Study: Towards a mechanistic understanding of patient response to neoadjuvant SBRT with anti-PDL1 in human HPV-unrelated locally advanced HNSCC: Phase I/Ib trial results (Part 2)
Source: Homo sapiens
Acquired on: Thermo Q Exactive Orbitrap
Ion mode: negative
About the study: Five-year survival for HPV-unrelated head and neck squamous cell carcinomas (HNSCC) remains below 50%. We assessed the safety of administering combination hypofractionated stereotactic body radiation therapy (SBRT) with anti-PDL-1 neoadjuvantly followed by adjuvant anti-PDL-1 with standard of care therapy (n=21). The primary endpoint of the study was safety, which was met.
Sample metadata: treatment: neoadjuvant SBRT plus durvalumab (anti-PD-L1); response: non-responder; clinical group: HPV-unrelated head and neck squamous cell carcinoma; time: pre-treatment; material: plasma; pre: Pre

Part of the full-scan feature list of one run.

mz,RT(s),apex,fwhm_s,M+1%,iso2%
831.595,157,1.7e4,4,-,-
112.985,158,2.3e4,16,-,-
196.038,160,1.6e4,7,-,-
185.070,160,1.3e4,2,-,-
151.014,160,1.4e4,4,-,-
182.034,160,2.0e4,5,-,-
247.073,160,1.9e4,4,-,-
175.036,160,1.4e4,2,-,-
885.550,161,1.1e5,9,54,-
236.057,161,1.6e4,3,-,-
329.248,161,8.8e4,2,-,-
391.316,162,2.0e4,14,-,-
131.024,162,1.8e4,6,-,-
104.000,162,1.5e4,3,-,-
887.556,162,2.1e4,5,-,-
115.050,162,1.6e4,3,-,-
186.053,162,1.5e4,4,-,-
103.002,163,2.4e4,19,-,-
127.015,163,1.8e4,6,-,-
366.268,164,1.4e4,7,-,-
199.081,164,1.7e4,8,-,-
162.053,164,1.7e4,3,-,-
170.071,164,1.5e4,3,-,-
226.061,164,1.3e4,2,-,-
761.581,165,2.3e4,11,-,-
174.049,165,2.2e4,4,-,-
212.021,165,1.5e4,2,-,-
747.566,165,4.3e4,27,-,-
253.809,165,2.5e4,8,-,-
209.046,165,2.3e4,6,-,-
174.053,165,2.1e4,6,-,-
236.057,165,2.0e4,4,-,-
139.014,165,2.0e4,7,-,-
831.595,165,1.9e4,4,-,-
214.109,165,1.7e4,8,-,-
249.064,165,1.7e4,6,-,-
193.051,165,1.6e4,4,-,-
279.075,165,1.4e4,4,-,-
178.036,166,2.1e4,9,-,-
173.070,166,1.8e4,5,-,-
829.580,166,1.4e4,3,-,-
139.050,166,1.5e4,7,-,-
325.238,167,8.3e4,2,-,-
609.528,167,7.6e4,2,-,-
375.221,167,6.6e4,2,-,-
181.039,167,1.6e4,10,-,-
445.332,167,7.4e4,2,30,-
106.027,167,3.2e4,9,-,-
215.104,167,2.0e4,23,-,-
131.024,167,1.8e4,6,-,-
189.060,167,1.7e4,5,-,-
198.029,167,1.7e4,8,-,-
255.100,167,1.6e4,4,-,-
241.217,168,1.1e5,2,-,-
157.027,168,1.9e4,4,-,-
154.027,169,7.8e4,4,-,-
861.549,169,2.5e4,7,-,-
232.037,169,2.0e4,11,-,-
187.098,169,2.0e4,6,-,-
132.043,169,1.9e4,3,-,-
325.184,169,2.3e4,11,-,-
279.111,169,2.0e4,18,-,-
110.043,169,1.4e4,7,-,-
852.574,169,1.4e4,5,-,-
100.022,169,1.4e4,3,-,-
114.018,170,1.8e4,4,-,-
445.332,171,7.2e4,2,-,-
830.591,171,3.9e4,40,-,-
804.570,171,2.1e4,7,-,-
241.217,172,2.0e5,2,-,-
305.248,172,5.6e4,3,-,-
192.015,172,1.7e4,5,-,-
134.018,172,2.3e4,15,-,-
194.021,172,2.1e4,4,-,-
236.057,172,2.1e4,4,-,-
151.014,172,1.8e4,4,-,-
253.048,172,1.8e4,4,-,-
212.021,172,1.7e4,4,-,-
840.575,173,2.6e4,10,-,-
127.015,173,1.9e4,6,-,-
155.001,173,1.9e4,12,-,-
139.014,173,1.7e4,4,-,-
826.560,173,5.0e4,18,50,-
196.038,173,2.3e4,7,-,-
262.048,173,1.5e4,5,-,-
792.531,173,2.3e4,10,-,-
366.268,173,1.7e4,5,-,-
125.054,173,1.4e4,4,-,-
174.049,174,2.4e4,5,-,-
267.233,174,6.1e4,2,-,-
172.070,174,2.5e4,4,-,-
114.008,175,8.2e4,10,-,-
154.027,175,1.0e5,6,-,-
186.053,175,1.7e4,5,-,-
182.034,175,1.7e4,4,-,-
112.986,176,2.5e4,18,-,-
278.116,176,2.2e4,5,-,-
174.005,176,2.0e4,18,-,-
173.029,176,2.0e4,7,-,-
172.014,176,2.0e4,6,-,-
